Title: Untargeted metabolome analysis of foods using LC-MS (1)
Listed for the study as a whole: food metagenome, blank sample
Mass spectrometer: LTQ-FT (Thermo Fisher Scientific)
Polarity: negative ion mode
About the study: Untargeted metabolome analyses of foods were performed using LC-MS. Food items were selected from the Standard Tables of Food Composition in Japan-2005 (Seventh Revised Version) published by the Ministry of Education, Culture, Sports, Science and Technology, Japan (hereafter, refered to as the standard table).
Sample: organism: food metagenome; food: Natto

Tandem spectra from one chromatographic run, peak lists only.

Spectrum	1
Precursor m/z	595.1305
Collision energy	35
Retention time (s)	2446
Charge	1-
 Peak m/z    height
===================
  197.041        41
  265.145        27
  327.185        32
  353.165        33
  371.137       535
  389.162        46
  397.069        81
  472.446        31
  576.321       999
  577.316       210

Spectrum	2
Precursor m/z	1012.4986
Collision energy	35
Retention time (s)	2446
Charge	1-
 Peak m/z    height
===================
  496.481       114
  607.419       662
  608.462       110
  625.432       933
  705.422       278
  898.556        86
  950.434       108
  951.467        83
  968.613       167
  976.476        57
  977.440        83
  978.555       110
  994.418       999
  995.549       315

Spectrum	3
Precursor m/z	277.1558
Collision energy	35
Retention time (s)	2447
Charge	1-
 Peak m/z    height
===================
  103.036        56
  112.075        28
  129.022       999
  130.059       377
  140.961       221
  147.006       719
  164.010       983
  216.175        69
  233.231       536
  259.142        38
  260.282        29

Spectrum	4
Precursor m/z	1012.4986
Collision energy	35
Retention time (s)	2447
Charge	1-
 Peak m/z    height
===================
  496.422       110
  607.505       464
  608.441       415
  625.476       772
  626.490       548
  705.384       181
  706.469       132
  968.632       120
  969.540       157
  978.442       186
  979.458       106
  994.509       510
  995.490       999
  996.583       250

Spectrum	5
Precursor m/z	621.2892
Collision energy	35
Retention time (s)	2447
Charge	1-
 Peak m/z    height
===================
  403.253        32
  421.291       105
  472.301        64
  516.282        31
  555.362        34
  559.348        24
  573.402       161
  574.334        72
  585.399       343
  586.398       136
  591.376       205
  592.478        76
  603.364       999
  604.336       338

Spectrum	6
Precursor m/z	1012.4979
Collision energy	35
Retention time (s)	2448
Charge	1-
 Peak m/z    height
===================
  496.423       132
  607.487       647
  608.434       420
  625.422       999
  626.434       397
  705.344       211
  706.449       136
  951.425       120
  968.501       154
  969.553       123
  978.453       162
  994.488       905
  995.452       929
  996.503       247

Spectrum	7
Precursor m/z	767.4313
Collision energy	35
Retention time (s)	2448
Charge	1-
 Peak m/z    height
===================
  356.334        26
  410.323        45
  424.387       109
  425.357        25
  634.608        21
  638.464       221
  651.506       426
  652.547       999
  723.651        86
  749.339       109
  750.429        42

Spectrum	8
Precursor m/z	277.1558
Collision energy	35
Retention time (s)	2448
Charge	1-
 Peak m/z    height
===================
  103.028        49
  112.012        32
  129.067       999
  130.095       260
  140.980       225
  147.032       828
  164.069       948
  216.138        36
  233.160       526
  259.179        35

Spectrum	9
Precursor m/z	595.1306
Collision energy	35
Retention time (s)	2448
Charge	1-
 Peak m/z    height
===================
  173.025        41
  197.095        67
  223.130        30
  265.100        33
  327.153        52
  353.207        55
  371.075       999
  372.065        26
  389.206        80
  397.124       209
  552.412        43
  577.308       355
  578.406        45
  586.674        20

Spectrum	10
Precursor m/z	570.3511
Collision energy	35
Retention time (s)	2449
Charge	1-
 Peak m/z    height
===================
  342.411        25
  441.368       999
  525.337        24
  526.468        58
  551.378        31
  552.320        76

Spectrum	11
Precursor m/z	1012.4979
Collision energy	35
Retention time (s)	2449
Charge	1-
 Peak m/z    height
===================
  496.391       137
  607.447       627
  608.478       411
  625.424       999
  626.463       404
  705.370       273
  706.439       143
  898.456       118
  968.556       182
  969.550       144
  978.471       151
  994.501       839
  995.451       894
  996.526       223

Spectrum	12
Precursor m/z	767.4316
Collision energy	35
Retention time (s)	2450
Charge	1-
 Peak m/z    height
===================
  340.305        21
  410.365        32
  424.404       115
  638.541       173
  651.468       416
  652.476       999
  723.551        79
  749.349       125
  750.405        31

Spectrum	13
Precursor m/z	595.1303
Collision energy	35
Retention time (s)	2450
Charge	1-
 Peak m/z    height
===================
  173.012        29
  197.055        66
  223.052        20
  327.110        44
  353.108        59
  371.084       999
  372.202        51
  389.111        90
  397.184       164
  552.384        28
  577.302       287
  578.345        65

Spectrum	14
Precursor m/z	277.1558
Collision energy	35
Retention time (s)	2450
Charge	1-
 Peak m/z    height
===================
  103.047        56
  112.019        22
  128.978       999
  129.987       214
  141.074       166
  146.976       751
  163.988       914
  216.200        35
  233.139       571
  259.139        40

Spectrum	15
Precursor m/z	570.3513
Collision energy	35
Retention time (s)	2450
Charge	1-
 Peak m/z    height
===================
  275.157        24
  342.357        24
  440.443        65
  441.392       999
  525.388        35
  526.442        67
  551.305        58
  552.310        44

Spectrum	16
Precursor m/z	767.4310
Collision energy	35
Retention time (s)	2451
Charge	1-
 Peak m/z    height
===================
  340.351        24
  410.379        26
  424.392       114
  425.335        35
  633.700        25
  638.508       171
  651.504       462
  652.551       999
  723.601        85
  749.458        95
  750.539        28

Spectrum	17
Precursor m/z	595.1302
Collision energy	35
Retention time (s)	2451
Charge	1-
 Peak m/z    height
===================
  172.900        52
  190.957        25
  197.052        69
  223.069        37
  265.155        29
  327.177        52
  353.047        48
  371.070       999
  372.166        63
  389.095        92
  397.084       192
  552.316        37
  577.280       328
  578.336        49

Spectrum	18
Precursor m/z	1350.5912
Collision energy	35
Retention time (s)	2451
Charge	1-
 Peak m/z    height
===================
  512.399        28
  819.353        39
  837.329        23
  865.377        27
 1287.682        37
 1288.524        75
 1305.518        27
 1306.524        44
 1314.519        92
 1331.886        97
 1332.499       999

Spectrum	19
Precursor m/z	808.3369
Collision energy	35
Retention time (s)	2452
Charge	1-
 Peak m/z    height
===================
  460.243        26
  557.134        25
  764.338        38
  772.391        68
  778.110        23
  789.722       159
  790.380       999

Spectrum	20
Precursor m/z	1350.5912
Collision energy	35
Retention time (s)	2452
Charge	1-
 Peak m/z    height
===================
  512.379        21
  819.374        34
  837.397        24
  865.441        23
 1288.554        61
 1306.511        24
 1314.498        76
 1332.506       999
 1333.496        42

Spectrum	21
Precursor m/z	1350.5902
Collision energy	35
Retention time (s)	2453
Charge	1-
 Peak m/z    height
===================
  512.407        23
  819.393        38
  837.373        27
 1287.558        38
 1288.499        98
 1305.559        50
 1306.621        35
 1314.501        86
 1332.439       999
 1333.526        21

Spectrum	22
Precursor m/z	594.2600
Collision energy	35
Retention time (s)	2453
 Peak m/z    height
===================
  471.335        22
  575.341       999
  576.306       366

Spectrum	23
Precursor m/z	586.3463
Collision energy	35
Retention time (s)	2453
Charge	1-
 Peak m/z    height
===================
  184.999        52
  229.147       121
  243.227       113
  356.300       152
  485.431       896
  523.870        39
  524.531       623
  541.551       187
  542.468       999
  555.489        61
  567.443       328
  568.453       547
  576.871        36
  577.727        55

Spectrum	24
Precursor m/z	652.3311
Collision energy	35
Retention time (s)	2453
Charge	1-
 Peak m/z    height
===================
  333.242        24
  337.286        20
  398.399       107
  410.382        30
  428.308       165
  505.401       118
  535.391        60
  622.419       999
  633.505        89
  634.393       267

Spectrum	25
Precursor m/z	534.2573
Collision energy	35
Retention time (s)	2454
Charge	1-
 Peak m/z    height
===================
  214.169        30
  241.264        33
  257.122        75
  275.135        66
  292.183        28
  359.225        29
  388.317       768
  403.265        99
  490.342        40
  498.337        50
  504.507        23
  516.280       999
  517.280       114

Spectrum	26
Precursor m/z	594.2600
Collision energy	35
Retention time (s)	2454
 Peak m/z    height
===================
  471.289        22
  575.309       999
  576.314       309

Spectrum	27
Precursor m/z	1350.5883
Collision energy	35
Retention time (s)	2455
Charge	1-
 Peak m/z    height
===================
  512.450        21
  819.332        39
  837.437        28
 1287.430        36
 1288.515        97
 1305.638        43
 1306.574        41
 1314.550       116
 1331.856        99
 1332.513       999
 1333.516        21

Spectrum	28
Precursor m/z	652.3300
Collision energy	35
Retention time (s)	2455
 Peak m/z    height
===================
  333.291        21
  398.334        99
  410.388        32
  428.283       162
  505.340       121
  535.371        43
  622.383       999
  633.481        61
  634.383       287

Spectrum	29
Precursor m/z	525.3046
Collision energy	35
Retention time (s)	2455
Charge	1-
 Peak m/z    height
===================
  196.149       133
  222.214        54
  227.180       497
  239.201       100
  240.159       152
  257.266       161
  284.174       152
  315.206       141
  394.357       264
  397.303       191
  481.321       136
  489.349        56
  507.381       999
  508.394       640

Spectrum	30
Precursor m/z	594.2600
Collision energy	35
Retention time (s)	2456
 Peak m/z    height
===================
  471.302        23
  575.351       999
  576.306       299

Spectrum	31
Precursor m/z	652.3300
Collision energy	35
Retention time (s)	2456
 Peak m/z    height
===================
  333.315        24
  377.332        20
  398.298        98
  410.266        28
  428.264       136
  505.369       114
  535.278        51
  622.370       999
  633.400        69
  634.386       280

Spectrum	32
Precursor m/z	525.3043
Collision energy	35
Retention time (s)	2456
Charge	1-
 Peak m/z    height
===================
  196.219       121
  222.151        55
  227.203       417
  239.153       109
  240.226        97
  257.253       118
  284.225       130
  315.172        79
  394.281       261
  397.419       192
  463.419        69
  481.321       145
  507.364       999
  508.382       643

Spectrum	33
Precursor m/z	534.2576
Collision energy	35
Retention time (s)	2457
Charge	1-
 Peak m/z    height
===================
  214.175        32
  241.192        31
  257.095        64
  275.245        49
  292.249        23
  359.246        41
  388.294       807
  403.269       103
  406.382        27
  490.429        29
  498.268        48
  499.253        32
  516.282       999
  517.352       151

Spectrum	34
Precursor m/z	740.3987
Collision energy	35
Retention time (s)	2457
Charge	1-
 Peak m/z    height
===================
  233.181        59
  277.179       618
  332.379        73
  363.254        70
  433.329       120
  486.322       368
  530.366       999
  531.365        78
  576.287        55
  634.556       223
  695.524       185
  696.521       240
  721.888       112
  722.498       598

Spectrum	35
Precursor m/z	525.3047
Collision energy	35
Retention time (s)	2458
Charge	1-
 Peak m/z    height
===================
  196.099       150
  222.123        60
  227.132       605
  239.165       113
  240.171       154
  257.097       120
  284.208       189
  315.214       118
  394.349       336
  397.366       193
  481.359       189
  489.350        69
  507.323       999
  508.379       821

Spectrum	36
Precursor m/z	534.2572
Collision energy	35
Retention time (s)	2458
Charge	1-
 Peak m/z    height
===================
  213.996        41
  241.190        27
  257.035        75
  258.182        24
  275.143        48
  292.109        23
  359.306        28
  388.278       791
  403.241       100
  406.341        24
  498.323        52
  499.332        30
  516.295       999
  517.273       126

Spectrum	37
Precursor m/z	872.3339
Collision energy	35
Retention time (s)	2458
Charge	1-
 Peak m/z    height
===================
  549.263        63
  635.284       118
  753.524       107
  756.517        55
  770.193        41
  771.527       114
  801.459        48
  827.427       132
  828.542       595
  836.264       159
  840.567        44
  842.379       143
  853.443       462
  854.452       999

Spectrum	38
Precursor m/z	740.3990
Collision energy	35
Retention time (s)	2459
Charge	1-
 Peak m/z    height
===================
  233.164        49
  277.165       673
  332.358        52
  363.362        69
  376.321        67
  433.276        96
  486.373       326
  512.369        61
  530.361       999
  627.429        46
  634.420       224
  695.520       114
  696.461       190
  722.460       585

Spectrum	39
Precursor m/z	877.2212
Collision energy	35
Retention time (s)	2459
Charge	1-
 Peak m/z    height
===================
  462.361        35
  772.299        35
  814.473        35
  815.493        30
  832.459        92
  833.395       135
  840.678        30
  841.488        37
  845.780        34
  846.570        35
  854.738        51
  858.514       999
  859.431       416
  867.610        22

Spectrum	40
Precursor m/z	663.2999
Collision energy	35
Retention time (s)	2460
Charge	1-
 Peak m/z    height
===================
  388.290       175
  389.326        37
  627.330        24
  645.408       999
  646.368       375

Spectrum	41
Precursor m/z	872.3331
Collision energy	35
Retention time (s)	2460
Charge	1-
 Peak m/z    height
===================
  551.631        37
  607.496        38
  625.441       107
  635.527        52
  712.782        41
  753.522        65
  771.465        40
  827.498       207
  828.525       647
  835.336        50
  836.651        82
  849.993        67
  853.429       999
  854.370       842

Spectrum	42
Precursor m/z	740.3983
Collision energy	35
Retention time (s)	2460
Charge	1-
 Peak m/z    height
===================
  233.175        82
  277.160       572
  332.297        69
  363.341        62
  376.302        52
  433.365        97
  486.371       353
  512.416        66
  530.454       999
  634.557       201
  678.652        59
  695.535       138
  696.609       183
  722.407       566

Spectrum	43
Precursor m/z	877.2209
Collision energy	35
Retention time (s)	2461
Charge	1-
 Peak m/z    height
===================
  462.428        21
  772.550        27
  815.580        25
  832.410        91
  833.510       104
  840.418        20
  841.415        33
  846.303        56
  854.423        56
  855.272        40
  858.509       999
  859.431       398
  860.469        22
  867.683        21

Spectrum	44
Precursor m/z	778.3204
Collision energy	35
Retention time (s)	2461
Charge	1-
 Peak m/z    height
===================
  481.424        56
  715.372        54
  716.330        51
  733.418       108
  734.544       207
  742.424       111
  746.754        56
  747.532       120
  748.482        47
  755.564        66
  759.436       599
  760.410       999
  761.357        49
  768.857        60

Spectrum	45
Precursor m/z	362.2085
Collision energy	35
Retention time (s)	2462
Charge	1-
 Peak m/z    height
===================
  146.981       162
  163.982       999
  197.029        63
  214.128       232
  318.260       296

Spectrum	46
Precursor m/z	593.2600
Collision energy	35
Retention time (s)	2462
 Peak m/z    height
===================
  471.312        32
  575.306       999

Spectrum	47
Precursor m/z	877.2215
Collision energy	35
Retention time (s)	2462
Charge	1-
 Peak m/z    height
===================
  462.417        29
  814.473        25
  815.512        40
  832.550        78
  833.526       100
  840.590        32
  841.401        27
  845.825        25
  846.541        34
  847.553        29
  854.651        70
  858.547       999
  859.503       390

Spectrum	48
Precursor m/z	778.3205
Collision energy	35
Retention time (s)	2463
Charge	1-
 Peak m/z    height
===================
  362.322       181
  481.370        51
  648.386        45
  649.390        58
  715.395        44
  716.444        44
  733.427       104
  734.471       151
  742.468        94
  748.460        65
  755.455        58
  759.561       665
  760.422       999
  768.620       118

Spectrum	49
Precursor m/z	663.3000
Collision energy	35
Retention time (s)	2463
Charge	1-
 Peak m/z    height
===================
  257.196        23
  388.278       174
  627.402        26
  644.465        75
  645.391       999

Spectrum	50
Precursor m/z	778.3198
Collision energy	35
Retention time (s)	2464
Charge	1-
 Peak m/z    height
===================
  362.307        43
  481.500        60
  648.479        52
  649.497        40
  662.386        52
  715.387        54
  733.451       161
  734.447       191
  742.426        64
  747.432       101
  748.569        42
  759.398       704
  760.402       999
  761.246        63

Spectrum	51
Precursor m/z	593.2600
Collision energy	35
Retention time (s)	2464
 Peak m/z    height
===================
  471.293        26
  575.258       999
  583.559        31

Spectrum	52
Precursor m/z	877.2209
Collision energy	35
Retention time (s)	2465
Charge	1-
 Peak m/z    height
===================
  450.296        49
  534.460        47
  644.379       100
  772.428        49
  791.558        57
  815.988        42
  833.604       145
  834.489        78
  842.459        48
  846.279        58
  847.494        62
  848.524        41
  859.439       999
  860.441       965

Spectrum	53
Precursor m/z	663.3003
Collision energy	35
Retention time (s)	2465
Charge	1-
 Peak m/z    height
===================
  388.268       145
  644.571       162
  645.399       999

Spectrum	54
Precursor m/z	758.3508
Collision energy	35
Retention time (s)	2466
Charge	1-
 Peak m/z    height
===================
  342.335       124
  643.471        39
  695.417        40
  696.414        83
  713.364       114
  714.448       274
  727.049        61
  727.941        56
  728.623        41
  739.148       111
  739.774       859
  740.417       999
  741.242        42
  748.757        91

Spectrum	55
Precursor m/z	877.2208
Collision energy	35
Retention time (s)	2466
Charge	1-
 Peak m/z    height
===================
  644.417        70
  772.522        41
  773.422        42
  815.519        49
  816.449        63
  833.466       155
  834.397       109
  842.440        70
  846.613        61
  847.625        67
  848.664        59
  855.560        80
  859.513       999
  860.352       914

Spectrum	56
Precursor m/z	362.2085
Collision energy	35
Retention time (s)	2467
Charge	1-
 Peak m/z    height
===================
  146.996       182
  163.986       999
  197.104        75
  214.155       312
  318.340       310

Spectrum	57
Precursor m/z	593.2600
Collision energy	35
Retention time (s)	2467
 Peak m/z    height
===================
  471.343        22
  575.263       999
  576.200        21
  583.567        67
  584.455        22

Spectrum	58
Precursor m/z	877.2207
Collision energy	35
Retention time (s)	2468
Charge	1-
 Peak m/z    height
===================
  601.419        36
  644.417        57
  773.490        43
  791.659        34
  816.444        56
  833.570        75
  834.496        92
  842.427        46
  846.772       104
  847.637        36
  848.432        39
  859.519       999
  860.411       951
  861.372        45

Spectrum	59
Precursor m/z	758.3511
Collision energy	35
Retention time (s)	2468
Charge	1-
 Peak m/z    height
===================
  583.815        42
  629.482        42
  695.239        38
  696.295        76
  713.492       188
  714.524       330
  722.481        72
  727.396       120
  728.505        67
  730.894        36
  738.842        49
  739.718       955
  740.420       999
  748.976       145

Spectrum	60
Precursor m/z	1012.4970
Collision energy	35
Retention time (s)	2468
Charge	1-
 Peak m/z    height
===================
  496.454       141
  607.456       715
  608.527       115
  625.535       999
  705.373       237
  898.517        87
  950.415       137
  951.481        52
  968.559       262
  976.383        62
  977.574        87
  978.503       105
  994.385       947
  995.575       362
